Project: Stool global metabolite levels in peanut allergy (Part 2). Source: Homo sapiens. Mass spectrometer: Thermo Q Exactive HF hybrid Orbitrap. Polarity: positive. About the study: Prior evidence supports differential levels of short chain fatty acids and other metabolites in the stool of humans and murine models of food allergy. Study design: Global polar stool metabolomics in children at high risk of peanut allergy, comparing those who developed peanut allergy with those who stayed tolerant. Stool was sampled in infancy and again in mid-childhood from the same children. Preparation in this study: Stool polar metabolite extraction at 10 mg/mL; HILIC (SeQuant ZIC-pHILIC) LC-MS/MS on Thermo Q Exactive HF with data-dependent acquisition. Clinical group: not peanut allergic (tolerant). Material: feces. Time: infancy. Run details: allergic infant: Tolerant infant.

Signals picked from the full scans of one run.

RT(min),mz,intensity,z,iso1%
6.27,220.0586,3.8e5,-,-
6.27,283.1388,3.5e5,-,-
6.27,200.0385,2.5e5,-,-
6.27,218.1395,1.9e5,-,-
6.27,479.2820,1.8e5,-,-
6.30,144.0660,4.9e5,-,-
6.30,130.0655,1.8e5,-,-
6.30,328.1409,1.7e5,1,17
6.30,129.0664,1.6e5,-,-
6.30,226.2282,1.3e5,-,-
6.32,139.0506,1.6e5,-,-
6.32,305.1230,1.1e5,-,-
6.34,136.0330,6.6e5,-,-
6.34,136.0896,3.8e5,-,-
6.34,243.1025,3.0e5,-,-
6.34,247.1101,2.3e5,-,-
6.34,213.1073,2.0e5,-,-
6.34,286.1410,1.5e5,-,-
6.34,70.0659,1.5e5,-,-
6.34,112.0875,1.0e5,-,-
6.37,136.0914,6.1e5,-,-
6.37,150.1130,3.7e5,-,-
6.37,215.1031,3.5e5,-,-
6.37,220.0607,3.4e5,-,-
6.37,173.0925,2.3e5,-,-
6.37,347.2145,1.9e5,-,-
6.37,282.1438,1.9e5,-,-
6.37,328.1375,1.7e5,-,-
6.37,177.0887,1.7e5,-,-
6.37,112.0761,1.2e5,-,-
6.37,226.0695,1.2e5,-,-
6.39,136.0339,8.2e5,-,-
6.39,346.2111,7.1e5,1,18
6.39,229.1549,5.6e5,-,-
6.39,355.1708,4.9e5,1,18
6.39,233.1133,4.6e5,1,11
6.39,159.0657,2.8e5,-,-
6.39,245.0965,2.6e5,-,-
6.39,461.2084,2.4e5,1,33
6.39,216.1423,2.2e5,-,-
6.39,312.1901,2.0e5,-,-
6.39,154.0863,1.8e5,-,-
6.39,210.0770,1.6e5,-,-
6.39,184.0972,1.5e5,-,-
6.39,226.1082,1.5e5,-,-
6.39,136.1190,1.3e5,-,-
6.39,252.2425,1.3e5,-,-
6.39,192.1232,1.1e5,-,-
6.39,253.1501,1.1e5,-,-
6.42,355.1738,7.4e5,1,12
6.42,346.2140,6.0e5,1,22
6.42,144.9826,4.6e5,-,-
6.42,155.0820,2.9e5,-,-
6.42,247.1122,2.5e5,-,-
6.42,261.1653,1.9e5,-,-
6.42,461.2132,1.9e5,1,42
6.42,282.1412,1.9e5,-,-
6.42,89.1081,1.6e5,-,-
6.42,253.1188,1.6e5,-,-
6.42,154.0981,1.4e5,-,-
6.42,210.0755,1.3e5,-,-
6.42,131.0900,1.2e5,-,-
6.42,224.0926,1.1e5,-,-
6.42,218.0848,1.1e5,-,-
6.42,204.1226,1.1e5,-,-
6.44,311.1448,4.8e5,-,-
6.44,139.0183,2.6e5,-,-
6.44,130.0657,2.2e5,-,-
6.44,125.0712,1.7e5,-,-
6.44,226.2284,1.5e5,-,-
6.44,252.2446,1.3e5,-,-
6.44,226.1277,1.3e5,-,-
6.44,253.1521,1.1e5,-,-
6.47,136.0905,8.9e5,-,-
6.47,136.0331,8.0e5,-,-
6.47,176.1337,5.0e5,-,-
6.47,233.1145,4.9e5,1,11
6.47,220.1764,3.1e5,-,-
6.47,245.0945,2.7e5,-,-
6.47,228.0853,1.9e5,-,-
6.47,142.0616,1.8e5,-,-
6.47,74.0972,1.6e5,-,-
6.47,236.1851,1.5e5,-,-
6.47,140.0709,1.5e5,-,-
6.47,242.1490,1.5e5,-,-
6.47,135.6855,1.4e5,-,-
6.49,215.1033,4.6e5,-,-
6.49,311.1477,4.4e5,-,-
6.49,272.1579,2.4e5,-,-
6.49,177.0892,2.4e5,-,-
6.49,213.0982,2.3e5,-,-
6.49,158.1181,2.1e5,-,-
6.49,146.9808,2.1e5,-,-
6.49,188.1289,2.0e5,-,-
6.49,251.1375,1.9e5,-,-
6.49,286.1384,1.9e5,-,-
6.49,193.0975,1.7e5,-,-
6.49,173.1008,1.3e5,-,-
6.49,149.1177,1.1e5,-,-
6.49,330.2006,1.0e5,-,-
